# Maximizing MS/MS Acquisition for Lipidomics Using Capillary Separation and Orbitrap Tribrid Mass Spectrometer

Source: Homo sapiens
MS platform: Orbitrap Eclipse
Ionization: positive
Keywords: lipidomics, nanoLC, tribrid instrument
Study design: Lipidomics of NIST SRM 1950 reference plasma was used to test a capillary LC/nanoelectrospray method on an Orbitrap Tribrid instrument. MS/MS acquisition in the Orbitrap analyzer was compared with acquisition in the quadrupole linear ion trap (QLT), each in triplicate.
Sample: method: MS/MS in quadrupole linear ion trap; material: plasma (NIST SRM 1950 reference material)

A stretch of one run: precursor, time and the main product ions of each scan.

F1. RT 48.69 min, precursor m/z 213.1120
68.946  100.0%, 54.898  58.5%, 99.122  52.6%, 141.164  34.9%, 56.955  34.7%, 97.023  27.1%, 126.078  23.2%, 80.954  22.9%, 185.053  22.8%, 156.974  19.5%

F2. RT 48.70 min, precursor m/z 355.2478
284.993  100.0%, 90.940  64.4%, 72.998  61.2%, 269.034  18.0%, 249.161  16.0%, 267.205  9.4%, 277.089  7.3%, 165.171  7.1%, 151.074  4.5%, 147.084  4.0%

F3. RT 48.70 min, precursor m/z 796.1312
554.968  100.0%, 587.020  42.8%, 183.967  39.3%, 513.008  26.6%, 527.789  15.0%, 453.811  14.7%, 443.823  14.3%, 436.009  13.9%, 423.824  13.3%, 121.161  13.1%

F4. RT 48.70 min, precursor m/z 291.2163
120.991  100.0%, 57.008  58.5%, 196.996  39.0%, 68.982  20.1%, 59.021  19.0%, 98.894  14.4%, 147.101  13.5%, 71.008  12.9%, 105.058  12.3%, 109.087  12.3%

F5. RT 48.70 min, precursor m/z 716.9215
511.894  100.0%, 427.868  58.1%, 385.717  52.5%, 606.988  51.6%, 579.849  44.4%, 469.811  41.1%, 515.914  36.0%, 357.943  32.6%, 564.871  28.7%, 468.923  27.9%

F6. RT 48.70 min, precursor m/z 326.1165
242.023  100.0%, 59.018  34.8%, 57.000  12.4%, 121.042  8.6%, 182.966  7.8%, 88.098  7.8%, 70.930  5.9%, 85.073  4.7%, 284.147  4.6%, 147.128  3.9%

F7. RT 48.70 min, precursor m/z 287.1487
99.110  100.0%, 69.085  61.0%, 111.085  40.1%, 57.031  33.1%, 124.989  25.5%, 162.957  24.5%, 80.973  24.3%, 54.962  24.2%, 161.028  20.4%, 95.086  18.7%

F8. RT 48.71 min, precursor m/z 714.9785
509.960  100.0%, 467.893  64.5%, 383.735  49.6%, 425.690  40.3%, 541.809  39.7%, 426.078  34.8%, 605.053  33.7%, 513.934  31.6%, 578.013  30.9%, 398.704  26.1%

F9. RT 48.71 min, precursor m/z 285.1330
88.070  100.0%, 143.966  95.9%, 142.037  87.8%, 99.077  64.0%, 143.037  62.8%, 56.926  54.6%, 268.984  38.0%, 54.934  32.6%, 71.000  28.9%, 89.076  21.5%

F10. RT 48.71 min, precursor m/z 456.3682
102.129  100.0%, 74.001  16.9%, 231.178  10.0%, 356.983  8.0%, 215.189  4.7%, 142.164  4.4%, 367.252  4.0%, 59.007  4.0%, 202.076  3.8%, 175.207  3.7%

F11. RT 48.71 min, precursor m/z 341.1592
90.958  100.0%, 73.086  73.8%, 326.048  55.4%, 99.086  47.7%, 92.064  46.0%, 99.975  28.1%, 57.019  23.3%, 74.031  19.0%, 71.000  17.9%, 54.929  12.5%

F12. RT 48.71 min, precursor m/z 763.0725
184.093  100.0%, 88.119  93.0%, 286.232  81.0%, 703.058  44.7%, 619.780  40.0%, 357.032  37.1%, 746.487  26.3%, 383.278  24.2%, 327.162  23.3%, 89.069  23.3%

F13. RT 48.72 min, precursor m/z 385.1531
226.980  100.0%, 225.006  80.6%, 358.671  41.1%, 241.052  39.1%, 239.132  36.3%, 91.114  34.6%, 223.048  31.7%, 149.001  31.4%, 300.994  28.6%, 166.946  27.6%

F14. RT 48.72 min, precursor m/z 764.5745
102.103  100.0%, 103.100  12.8%, 720.307  3.1%, 195.097  3.0%

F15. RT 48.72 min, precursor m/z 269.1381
99.009  100.0%, 99.982  41.8%, 54.916  35.6%, 56.927  22.3%, 87.999  22.0%, 158.201  21.0%, 71.039  19.0%, 83.022  12.2%, 69.064  10.5%, 228.141  8.5%

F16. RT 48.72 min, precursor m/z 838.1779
102.105  100.0%, 184.104  71.6%, 779.472  30.2%, 525.851  28.9%, 552.837  28.5%, 384.418  25.4%, 468.980  24.1%, 598.084  22.9%, 585.120  22.4%, 386.932  21.2%

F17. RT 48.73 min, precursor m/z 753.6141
184.055  100.0%, 185.027  30.4%, 186.030  17.2%, 550.580  5.6%, 398.685  3.7%, 86.051  3.3%, 570.618  3.1%

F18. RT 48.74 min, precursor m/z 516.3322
102.098  100.0%, 88.116  35.6%, 89.079  8.3%, 355.103  8.1%, 327.179  4.4%, 90.107  4.2%, 85.099  3.2%

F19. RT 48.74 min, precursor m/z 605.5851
299.366  100.0%, 346.298  91.0%, 570.512  73.5%, 265.203  30.4%, 95.078  27.0%, 81.028  23.9%, 83.049  23.1%, 70.970  22.4%, 272.311  18.8%, 135.084  18.6%

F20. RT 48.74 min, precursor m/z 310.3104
101.042  100.0%, 59.021  85.8%, 97.038  29.1%, 57.015  28.2%, 60.014  22.7%, 265.207  20.2%, 71.003  14.5%, 95.096  13.7%, 54.947  13.0%, 135.043  12.0%

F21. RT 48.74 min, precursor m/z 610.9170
356.069  100.0%, 354.985  79.0%, 220.991  20.6%, 285.065  16.2%, 468.857  15.5%, 286.242  15.1%, 441.843  12.7%, 240.131  12.6%, 281.172  12.1%, 239.011  11.5%

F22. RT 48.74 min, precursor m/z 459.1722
300.098  100.0%, 240.037  88.7%, 224.987  85.4%, 148.974  84.9%, 225.912  84.4%, 238.961  79.5%, 167.039  75.7%, 298.949  54.5%, 150.023  51.5%, 167.910  40.3%

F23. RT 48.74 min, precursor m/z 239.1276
221.059  100.0%, 91.077  73.4%, 102.125  59.1%, 73.042  44.2%, 88.999  41.2%, 105.036  35.8%, 57.047  31.4%, 123.095  20.2%, 59.018  14.4%, 97.026  12.7%

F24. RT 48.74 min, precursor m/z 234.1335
179.015  100.0%, 56.961  99.2%, 123.030  6.6%, 217.147  6.5%, 95.102  4.5%, 160.943  4.5%, 193.131  4.5%, 101.045  4.4%, 151.013  4.1%, 59.065  4.1%

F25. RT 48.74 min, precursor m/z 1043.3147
552.977  100.0%, 483.772  47.9%, 468.760  43.4%, 426.759  41.9%, 525.775  40.3%, 510.773  23.5%, 356.707  19.7%, 384.867  19.7%, 551.911  19.3%, 509.893  18.5%

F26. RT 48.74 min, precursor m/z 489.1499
419.134  100.0%, 105.027  84.6%, 411.115  75.0%, 122.996  46.9%, 401.008  39.4%, 429.222  21.5%, 102.069  17.6%, 167.035  16.4%, 327.245  14.8%, 435.212  14.5%

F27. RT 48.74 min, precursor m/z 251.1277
59.006  100.0%, 148.960  24.4%, 99.033  18.7%, 56.962  14.0%, 94.953  11.6%, 233.076  10.6%, 152.977  6.9%, 120.100  6.2%, 121.101  4.1%, 135.044  3.2%

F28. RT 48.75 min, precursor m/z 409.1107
228.938  100.0%, 271.102  73.4%, 352.680  18.4%, 56.921  17.8%, 270.699  17.2%, 85.035  14.4%, 82.985  12.8%, 246.970  11.0%, 349.216  10.3%, 289.179  9.3%

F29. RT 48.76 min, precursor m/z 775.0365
315.356  100.0%, 314.250  47.5%, 509.825  42.0%, 513.806  35.9%, 425.785  34.8%, 541.949  34.5%, 715.003  24.3%, 467.868  21.0%, 577.973  20.8%, 383.687  18.2%

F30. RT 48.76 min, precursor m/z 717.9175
523.706  100.0%, 428.839  89.7%, 470.884  65.4%, 495.955  63.2%, 580.905  54.0%, 608.018  53.1%, 400.851  51.9%, 513.065  49.1%, 386.740  45.0%, 565.800  44.8%

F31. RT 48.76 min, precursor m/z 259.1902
128.981  100.0%, 122.986  90.7%, 101.117  84.8%, 175.149  84.3%, 54.906  72.3%, 56.932  68.5%, 135.128  62.6%, 81.040  57.0%, 217.105  56.6%, 98.979  55.1%

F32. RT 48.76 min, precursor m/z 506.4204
88.098  100.0%, 102.119  13.5%, 447.311  3.8%, 417.738  3.5%, 60.011  3.3%

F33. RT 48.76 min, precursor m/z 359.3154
99.019  100.0%, 100.055  41.8%, 270.102  18.5%, 341.204  7.6%, 54.927  6.5%, 81.067  6.2%, 56.960  6.0%, 226.130  5.7%, 109.070  5.5%, 71.062  5.3%

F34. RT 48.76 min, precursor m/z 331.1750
99.031  100.0%, 271.020  13.0%, 56.946  9.3%, 81.035  8.5%, 313.238  8.5%, 71.019  8.1%, 91.001  7.9%, 54.909  6.7%, 229.132  6.3%, 175.038  5.3%

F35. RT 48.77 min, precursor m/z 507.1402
381.738  100.0%, 122.977  73.7%, 423.811  29.4%, 412.077  25.0%, 123.941  13.6%, 395.681  11.7%, 104.032  10.9%, 466.210  10.1%, 135.057  9.3%, 423.183  8.9%

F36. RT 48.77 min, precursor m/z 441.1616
98.989  100.0%, 58.983  68.4%, 357.807  54.6%, 99.989  43.6%, 399.826  38.0%, 352.974  37.5%, 372.014  29.7%, 357.306  15.0%, 353.332  13.9%, 116.900  13.9%

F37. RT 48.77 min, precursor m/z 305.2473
111.135  100.0%, 68.992  48.6%, 99.064  14.3%, 113.039  8.2%, 81.045  5.9%, 73.035  4.9%, 91.065  4.9%, 244.061  4.8%, 149.013  4.6%, 54.980  3.7%

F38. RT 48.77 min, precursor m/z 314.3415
91.099  100.0%, 225.112  84.0%, 54.938  69.6%, 92.089  64.6%, 149.018  42.2%, 81.090  39.8%, 150.033  34.1%, 99.021  10.1%, 56.972  8.3%, 79.029  3.7%

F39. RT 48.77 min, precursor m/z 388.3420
129.070  100.0%, 110.921  50.0%, 147.014  40.3%, 101.044  21.3%, 355.029  17.2%, 70.995  14.6%, 226.895  13.6%, 285.002  13.5%, 56.961  11.5%, 224.912  8.3%

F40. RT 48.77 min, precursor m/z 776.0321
510.985  100.0%, 715.978  56.2%, 542.877  55.7%, 514.824  51.5%, 384.763  47.5%, 468.915  46.3%, 426.810  43.8%, 606.038  43.4%, 578.949  36.7%, 483.814  32.1%

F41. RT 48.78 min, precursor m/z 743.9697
538.854  100.0%, 621.013  90.1%, 511.858  72.2%, 454.826  47.0%, 496.954  42.2%, 412.841  37.3%, 469.699  21.6%, 510.864  18.2%, 525.911  15.7%, 427.513  15.4%

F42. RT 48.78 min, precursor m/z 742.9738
537.925  100.0%, 619.922  97.4%, 495.817  89.2%, 510.825  77.4%, 453.820  48.5%, 411.650  37.8%, 468.791  36.3%, 538.529  33.4%, 183.996  21.8%, 412.012  21.2%

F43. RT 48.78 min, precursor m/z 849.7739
576.511  100.0%, 550.475  62.0%, 575.479  41.2%, 549.443  38.9%, 578.530  21.2%, 183.981  19.0%, 552.710  18.7%, 95.028  15.7%, 551.489  14.8%, 604.689  10.3%

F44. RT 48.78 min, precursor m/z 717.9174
184.061  100.0%, 524.714  82.5%, 566.904  66.2%, 387.785  61.0%, 401.674  50.1%, 87.928  48.3%, 471.951  45.1%, 609.008  38.1%, 469.041  37.3%, 385.762  36.5%

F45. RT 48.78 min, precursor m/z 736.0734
102.126  100.0%, 184.103  10.3%, 510.089  6.7%, 552.096  6.7%, 371.791  6.5%, 425.996  5.8%, 657.899  5.4%, 467.926  5.2%, 631.853  5.1%, 524.985  5.0%

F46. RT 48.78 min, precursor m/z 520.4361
184.127  100.0%, 88.112  21.0%, 502.462  20.1%, 502.075  13.5%, 383.335  10.8%, 74.018  10.5%, 299.282  9.5%, 382.061  8.7%, 300.236  8.4%, 384.138  8.0%

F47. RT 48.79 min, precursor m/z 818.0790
184.010  100.0%, 358.969  42.9%, 186.167  36.6%, 553.017  36.3%, 94.962  34.1%, 584.690  31.3%, 499.157  30.8%, 552.558  28.6%, 779.628  26.9%, 483.774  26.8%

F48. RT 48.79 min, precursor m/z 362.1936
362.195  100.0%, 88.025  24.1%, 334.155  12.0%, 102.101  10.1%, 232.090  8.1%, 110.975  5.9%, 73.956  5.9%, 242.952  5.6%, 344.963  5.4%, 299.195  5.3%

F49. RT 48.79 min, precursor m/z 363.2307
102.100  100.0%, 149.011  44.9%, 57.052  23.2%, 250.930  4.4%, 345.294  3.2%

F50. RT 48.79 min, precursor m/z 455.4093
231.075  100.0%, 357.668  25.5%, 167.035  24.2%, 149.097  23.3%, 71.087  23.3%, 213.248  18.4%, 437.304  16.7%, 194.978  12.5%, 358.016  12.3%, 56.920  12.0%

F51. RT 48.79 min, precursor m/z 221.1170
91.003  100.0%, 92.025  52.1%, 74.000  45.8%, 88.100  10.7%, 137.009  7.7%, 162.094  7.1%, 180.077  7.1%, 86.979  5.1%, 56.959  5.1%, 166.010  4.4%

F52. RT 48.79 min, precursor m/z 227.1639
54.950  100.0%, 83.060  49.8%, 72.931  20.6%, 57.016  4.2%, 100.132  4.0%, 69.003  3.5%, 121.109  3.2%

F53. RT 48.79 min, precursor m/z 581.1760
465.926  100.0%, 423.872  96.2%, 412.269  60.8%, 382.012  57.0%, 507.867  37.8%, 197.247  25.4%, 196.920  25.2%, 550.041  24.2%, 398.023  23.2%, 411.126  22.7%

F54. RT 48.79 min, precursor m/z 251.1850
102.139  100.0%, 58.963  65.0%, 235.134  40.9%, 56.937  37.7%, 101.129  23.5%, 196.221  21.7%, 149.085  21.5%, 150.093  17.3%, 60.008  15.8%, 195.858  14.1%

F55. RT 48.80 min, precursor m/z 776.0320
512.909  100.0%, 607.962  64.6%, 517.022  63.9%, 580.931  61.2%, 102.028  60.7%, 544.885  50.1%, 470.922  49.9%, 485.906  36.1%, 718.028  35.2%, 386.670  34.2%

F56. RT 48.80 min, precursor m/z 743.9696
539.926  100.0%, 621.940  79.0%, 184.010  77.6%, 512.896  53.5%, 455.700  41.5%, 413.764  41.5%, 497.772  38.3%, 498.102  29.7%, 427.669  27.9%, 412.968  26.2%

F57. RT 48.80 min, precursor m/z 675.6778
551.987  100.0%, 509.937  65.4%, 369.158  50.8%, 383.842  48.6%, 467.824  47.0%, 425.793  46.1%, 524.852  29.8%, 184.063  27.3%, 398.805  27.2%, 482.915  18.4%

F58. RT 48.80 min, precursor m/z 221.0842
149.001  100.0%, 73.035  22.7%, 91.021  16.3%, 75.040  9.6%, 93.073  9.4%, 209.035  7.8%, 177.004  5.5%, 44.928  4.4%, 56.956  4.4%, 121.052  3.9%

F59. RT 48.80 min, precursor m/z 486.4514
59.937  100.0%, 88.070  76.9%, 58.931  24.7%, 468.273  5.4%, 201.958  4.6%, 358.788  4.4%, 357.751  4.3%, 444.125  4.3%, 386.432  3.9%, 433.663  3.9%

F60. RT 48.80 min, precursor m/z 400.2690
88.110  100.0%, 249.195  26.7%, 56.914  23.8%, 277.055  17.3%, 267.286  17.0%, 102.093  14.5%, 71.015  14.0%, 199.037  11.8%, 165.050  9.0%, 200.079  8.7%

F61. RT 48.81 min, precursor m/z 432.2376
119.102  100.0%, 135.143  32.1%, 102.094  24.7%, 73.094  10.4%, 167.957  9.4%, 98.917  8.2%, 319.294  6.2%, 74.082  5.8%, 362.245  5.5%, 414.138  5.4%

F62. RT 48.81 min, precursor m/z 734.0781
102.098  100.0%, 184.047  57.9%, 510.822  28.0%, 469.124  27.6%, 74.053  19.6%, 427.169  17.9%, 549.949  15.4%, 399.709  15.1%, 498.989  12.1%, 582.012  11.0%

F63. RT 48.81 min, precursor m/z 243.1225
102.092  100.0%, 112.992  88.9%, 56.971  65.9%, 80.925  56.9%, 161.039  54.7%, 197.186  44.2%, 95.036  43.2%, 119.074  39.1%, 69.012  34.8%, 121.030  34.3%

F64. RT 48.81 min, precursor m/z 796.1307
102.133  100.0%, 225.011  13.9%, 655.036  11.2%, 757.139  8.8%, 183.871  8.5%, 356.914  7.8%, 485.843  7.0%, 537.470  6.9%, 580.945  6.9%, 597.629  6.6%

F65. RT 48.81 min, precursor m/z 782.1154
184.099  100.0%, 88.116  28.5%, 552.959  18.8%, 525.976  6.8%, 86.092  6.0%, 468.883  5.8%, 584.927  5.6%, 511.046  5.3%

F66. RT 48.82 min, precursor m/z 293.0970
101.063  100.0%, 123.071  69.9%, 148.985  22.6%, 58.996  12.3%, 197.005  8.3%, 56.998  8.2%, 121.047  7.7%, 97.100  7.5%, 181.090  7.1%, 81.030  6.8%

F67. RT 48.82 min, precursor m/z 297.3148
226.969  100.0%, 54.975  36.2%, 57.021  35.5%, 73.000  30.9%, 225.173  25.3%, 91.100  23.3%, 229.029  21.6%, 282.953  18.8%, 80.953  18.3%, 69.022  17.0%

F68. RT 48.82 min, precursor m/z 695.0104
238.993  100.0%, 225.053  71.1%, 298.993  58.4%, 221.097  57.0%, 295.136  52.1%, 369.092  37.2%, 167.005  28.4%, 149.006  25.9%, 555.971  19.0%, 227.039  15.5%

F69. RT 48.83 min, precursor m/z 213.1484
68.969  100.0%, 141.097  51.8%, 98.998  49.6%, 54.963  46.5%, 126.111  44.4%, 57.031  40.1%, 97.071  23.3%, 111.095  17.3%, 156.991  16.9%, 120.992  16.2%

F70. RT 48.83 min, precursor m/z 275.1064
105.001  100.0%, 197.109  43.6%, 257.070  35.3%, 201.132  22.0%, 71.077  20.3%, 123.138  16.3%, 94.943  15.8%, 233.083  15.8%, 135.133  14.6%, 109.069  12.6%

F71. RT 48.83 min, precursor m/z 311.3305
238.973  100.0%, 221.068  65.6%, 224.957  46.5%, 90.950  22.3%, 73.029  15.7%, 56.995  8.1%, 226.928  6.5%, 111.117  4.8%, 83.037  3.6%, 68.972  3.3%

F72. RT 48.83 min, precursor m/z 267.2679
56.960  100.0%, 99.075  33.1%, 95.099  28.0%, 149.001  26.8%, 109.070  23.9%, 123.077  22.3%, 54.957  22.1%, 165.083  20.6%, 97.029  20.4%, 249.134  20.4%

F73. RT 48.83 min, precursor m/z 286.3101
56.953  100.0%, 153.147  26.0%, 71.039  25.4%, 269.750  23.4%, 143.951  21.9%, 121.099  19.2%, 143.114  18.6%, 125.144  18.1%, 111.099  17.6%, 85.071  13.3%

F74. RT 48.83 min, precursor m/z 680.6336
607.480  100.0%, 551.370  77.2%, 495.255  46.2%, 663.447  45.1%, 662.530  38.1%, 312.307  31.8%, 557.267  22.1%, 556.832  18.9%, 514.821  16.0%, 403.483  13.8%

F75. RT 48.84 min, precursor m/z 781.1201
88.060  100.0%, 583.980  43.3%, 184.112  42.5%, 509.865  42.4%, 551.930  41.0%, 552.264  31.3%, 525.023  30.2%, 467.671  24.6%, 598.550  22.3%, 722.522  17.7%

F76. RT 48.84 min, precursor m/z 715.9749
510.978  100.0%, 468.919  87.9%, 578.906  84.6%, 384.763  78.7%, 426.799  56.4%, 542.906  55.9%, 514.845  48.0%, 605.926  45.0%, 483.886  38.5%, 592.077  24.5%

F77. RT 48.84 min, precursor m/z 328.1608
238.986  100.0%, 221.069  88.7%, 224.988  39.0%, 98.954  13.7%, 57.037  9.3%, 72.928  9.1%, 91.063  7.3%, 102.099  5.4%, 226.933  5.0%, 71.032  4.8%

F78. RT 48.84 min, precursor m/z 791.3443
184.074  100.0%, 314.332  89.2%, 315.334  73.0%, 102.087  47.5%, 775.461  21.0%, 775.130  13.5%, 521.681  12.2%, 651.633  11.9%, 120.960  8.9%, 215.240  7.4%

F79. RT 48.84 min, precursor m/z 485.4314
102.075  100.0%, 58.912  87.2%, 202.086  34.0%, 467.270  21.2%, 324.064  20.9%, 374.049  15.6%, 123.135  14.4%, 401.979  12.3%, 88.109  10.8%, 284.272  9.4%

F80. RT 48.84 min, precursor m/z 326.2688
241.973  100.0%, 121.112  17.4%, 56.964  17.1%, 87.990  14.1%, 117.051  13.3%, 284.066  9.5%, 70.985  9.5%, 85.079  8.7%, 115.066  5.5%, 165.043  5.4%

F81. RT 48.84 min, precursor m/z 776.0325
88.110  100.0%, 102.009  83.0%, 545.796  78.0%, 549.904  63.1%, 486.776  60.4%, 429.855  50.0%, 517.760  46.6%, 581.928  45.2%, 595.835  39.6%, 472.089  36.9%

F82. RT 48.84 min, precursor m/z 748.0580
88.099  100.0%, 542.821  14.4%, 618.921  8.3%, 74.013  8.1%, 540.838  7.9%, 515.915  7.6%, 536.507  7.4%, 691.991  7.2%, 89.002  6.8%, 624.351  6.8%

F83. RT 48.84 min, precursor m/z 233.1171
56.925  100.0%, 177.028  55.7%, 135.042  36.5%, 149.079  30.1%, 58.940  26.1%, 105.017  22.6%, 68.986  22.4%, 109.000  22.1%, 132.982  20.9%, 121.065  19.9%

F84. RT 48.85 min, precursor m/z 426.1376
228.931  100.0%, 356.102  96.8%, 383.674  86.7%, 101.061  60.1%, 271.163  52.8%, 348.950  44.3%, 270.843  19.7%, 289.115  18.2%, 385.015  14.8%, 409.130  14.3%

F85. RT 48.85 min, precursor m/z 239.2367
221.074  100.0%, 91.029  49.2%, 73.034  42.8%, 56.932  32.8%, 104.974  30.0%, 89.041  26.8%, 81.001  16.1%, 123.009  13.6%, 95.059  12.3%, 109.083  12.1%

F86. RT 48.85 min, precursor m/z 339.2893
57.003  100.0%, 97.042  96.6%, 83.026  74.0%, 111.050  72.6%, 69.032  68.9%, 95.042  62.6%, 322.247  53.6%, 81.002  44.0%, 71.088  42.9%, 304.374  40.4%

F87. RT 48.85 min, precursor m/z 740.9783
184.060  100.0%, 535.860  89.9%, 618.083  51.9%, 299.010  42.1%, 617.706  41.2%, 451.975  38.7%, 102.088  31.3%, 186.019  30.4%, 536.520  24.5%, 451.539  21.7%

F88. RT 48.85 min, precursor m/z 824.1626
552.983  100.0%, 87.975  83.9%, 553.593  75.1%, 183.998  46.4%, 791.395  46.1%, 398.060  43.7%, 526.172  42.8%, 509.061  42.3%, 588.644  35.7%, 682.874  35.3%

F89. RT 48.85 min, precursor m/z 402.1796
99.039  100.0%, 225.939  65.1%, 225.054  49.4%, 222.083  43.5%, 240.081  41.2%, 295.914  36.2%, 239.079  35.4%, 99.968  34.3%, 296.250  31.9%, 221.097  31.0%

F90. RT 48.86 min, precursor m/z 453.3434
453.340  100.0%, 435.338  30.7%, 336.367  6.3%, 209.147  5.1%, 226.027  3.8%, 100.030  3.4%, 417.329  3.3%, 210.016  2.8%, 229.246  2.6%, 365.359  2.5%

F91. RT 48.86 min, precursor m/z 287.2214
99.085  100.0%, 69.054  31.1%, 55.020  21.7%, 111.130  21.4%, 161.009  16.2%, 133.078  12.8%, 269.140  12.5%, 175.051  12.2%, 81.009  10.6%, 56.894  10.4%

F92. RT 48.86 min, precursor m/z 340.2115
56.980  100.0%, 227.163  50.2%, 276.904  32.7%, 249.150  32.4%, 209.210  30.8%, 102.014  30.7%, 100.125  25.8%, 87.983  25.5%, 96.985  24.2%, 68.981  24.1%

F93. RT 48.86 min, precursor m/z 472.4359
88.089  100.0%, 231.223  60.6%, 384.700  50.3%, 402.768  43.1%, 375.063  26.8%, 343.133  26.2%, 373.759  20.0%, 374.705  19.8%, 406.985  19.4%, 364.925  17.9%

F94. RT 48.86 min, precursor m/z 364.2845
88.032  100.0%, 102.120  43.5%, 103.088  31.7%, 57.007  14.6%, 149.060  13.5%, 150.011  10.2%, 150.970  4.9%, 85.004  4.7%, 142.118  4.4%, 224.740  4.1%

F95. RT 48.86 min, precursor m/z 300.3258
56.939  100.0%, 114.097  94.7%, 282.033  78.8%, 71.065  76.4%, 83.032  63.7%, 239.926  57.9%, 69.036  56.7%, 89.120  54.5%, 133.170  38.4%, 122.977  35.2%

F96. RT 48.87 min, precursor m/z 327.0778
239.077  100.0%, 221.044  65.5%, 225.061  29.9%, 98.930  12.3%, 90.988  12.0%, 227.064  5.0%, 170.205  4.4%, 102.127  4.0%, 243.890  3.9%, 310.182  3.5%

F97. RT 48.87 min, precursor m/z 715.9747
427.865  100.0%, 385.769  88.9%, 579.838  83.8%, 469.934  73.7%, 511.731  64.6%, 512.052  58.5%, 607.113  55.9%, 515.736  40.9%, 426.861  40.4%, 522.601  40.3%

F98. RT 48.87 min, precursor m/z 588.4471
272.328  100.0%, 102.097  83.2%, 356.812  77.7%, 202.254  77.3%, 326.164  74.5%, 299.337  71.6%, 487.162  67.2%, 460.371  65.6%, 281.266  54.0%, 425.165  54.0%

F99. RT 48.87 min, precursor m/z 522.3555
184.129  100.0%, 104.129  58.8%, 88.092  15.1%, 102.093  11.2%, 505.124  9.3%, 86.111  6.0%, 74.004  6.0%, 504.298  5.9%, 446.876  5.7%, 149.032  5.1%

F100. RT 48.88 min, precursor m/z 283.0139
142.058  100.0%, 88.096  36.5%, 54.930  10.4%

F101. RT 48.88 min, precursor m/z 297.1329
227.056  100.0%, 225.055  34.3%, 54.956  27.2%, 91.057  23.9%, 73.047  23.9%, 228.944  16.9%, 57.034  14.0%, 71.078  13.9%, 280.910  11.8%, 68.994  11.6%

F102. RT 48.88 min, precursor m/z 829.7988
570.605  100.0%, 184.052  32.1%, 523.476  30.9%, 95.011  7.5%, 646.395  4.3%, 82.989  3.8%

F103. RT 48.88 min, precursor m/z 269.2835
99.024  100.0%, 54.977  30.2%, 56.989  23.2%, 68.936  12.0%, 83.014  8.8%, 71.103  7.8%, 97.095  7.7%, 81.014  6.6%, 213.119  4.1%, 195.022  4.0%

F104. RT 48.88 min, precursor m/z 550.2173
384.776  100.0%, 426.851  57.6%, 468.852  42.1%, 356.738  30.2%, 510.981  19.9%, 240.058  8.7%, 241.021  8.3%, 221.079  6.9%, 222.172  6.5%, 239.024  5.9%

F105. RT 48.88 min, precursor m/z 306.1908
88.065  100.0%, 99.045  81.6%, 264.093  13.9%, 72.973  13.5%, 289.166  12.6%, 101.087  8.8%, 288.206  8.2%, 56.960  7.8%, 54.971  7.2%, 182.929  6.5%

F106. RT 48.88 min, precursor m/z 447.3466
148.971  100.0%, 149.905  36.6%, 361.980  32.5%, 71.037  22.7%, 91.057  21.3%, 166.994  19.0%, 85.023  14.5%, 57.028  13.2%, 225.028  13.0%, 360.131  12.5%

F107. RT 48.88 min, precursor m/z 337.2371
337.235  100.0%, 249.053  53.7%, 87.029  31.0%, 221.187  28.5%, 56.925  24.1%, 58.922  22.8%, 123.040  21.5%, 277.281  19.7%, 87.969  16.8%, 95.005  14.9%

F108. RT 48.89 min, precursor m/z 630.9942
371.701  100.0%, 356.967  86.5%, 455.956  56.9%, 398.686  43.4%, 483.079  40.8%, 380.690  40.2%, 482.745  35.2%, 464.836  34.5%, 437.747  31.7%, 440.671  31.6%

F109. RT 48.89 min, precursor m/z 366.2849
88.032  100.0%, 101.089  71.5%, 56.952  66.2%, 157.073  38.5%, 115.044  26.7%, 278.041  22.4%, 284.082  21.9%, 117.089  21.5%, 71.033  19.8%, 102.099  19.7%

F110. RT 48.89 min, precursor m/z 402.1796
227.000  100.0%, 298.206  89.2%, 148.992  64.8%, 71.005  62.3%, 228.013  59.9%, 241.193  51.1%, 102.085  48.7%, 226.047  48.5%, 223.954  45.0%, 85.064  36.3%

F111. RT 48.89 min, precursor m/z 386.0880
357.715  100.0%, 226.017  68.7%, 225.088  45.9%, 240.118  22.8%, 239.057  21.3%, 300.036  20.9%, 149.008  18.3%, 221.037  16.3%, 222.033  15.6%, 73.041  13.7%

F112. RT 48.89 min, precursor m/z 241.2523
56.965  100.0%, 68.975  74.1%, 102.139  73.9%, 223.043  58.0%, 83.080  52.9%, 213.037  48.0%, 80.998  47.3%, 185.093  46.9%, 95.125  44.6%, 109.066  42.5%

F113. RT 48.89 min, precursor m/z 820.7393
184.076  100.0%, 549.781  15.1%, 549.397  14.1%, 521.429  14.0%, 575.596  12.2%, 577.649  10.9%, 547.558  10.7%, 82.985  10.5%, 102.018  8.2%, 761.556  6.0%

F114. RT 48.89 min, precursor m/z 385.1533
227.023  100.0%, 224.969  69.1%, 225.991  34.2%, 149.089  31.8%, 240.981  27.8%, 167.073  26.8%, 238.970  24.7%, 297.082  24.4%, 90.999  21.9%, 223.211  21.6%

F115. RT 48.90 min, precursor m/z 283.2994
142.044  100.0%, 88.109  39.2%, 54.900  10.4%

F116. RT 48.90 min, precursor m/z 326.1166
242.020  100.0%, 58.947  20.7%, 284.014  13.2%, 121.000  7.8%, 71.004  6.3%, 182.944  5.3%, 56.952  3.8%, 175.053  3.7%, 88.048  3.4%, 117.140  3.3%

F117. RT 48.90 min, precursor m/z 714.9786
509.960  100.0%, 383.764  91.5%, 425.799  80.6%, 467.879  75.0%, 577.898  74.9%, 440.771  53.9%, 604.945  38.2%, 513.979  35.0%, 398.673  30.8%, 482.761  27.7%

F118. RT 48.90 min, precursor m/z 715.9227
384.761  100.0%, 510.933  95.4%, 426.836  93.4%, 468.927  84.2%, 578.923  49.7%, 441.851  48.5%, 483.856  48.4%, 542.957  44.3%, 514.884  41.2%, 605.934  39.6%
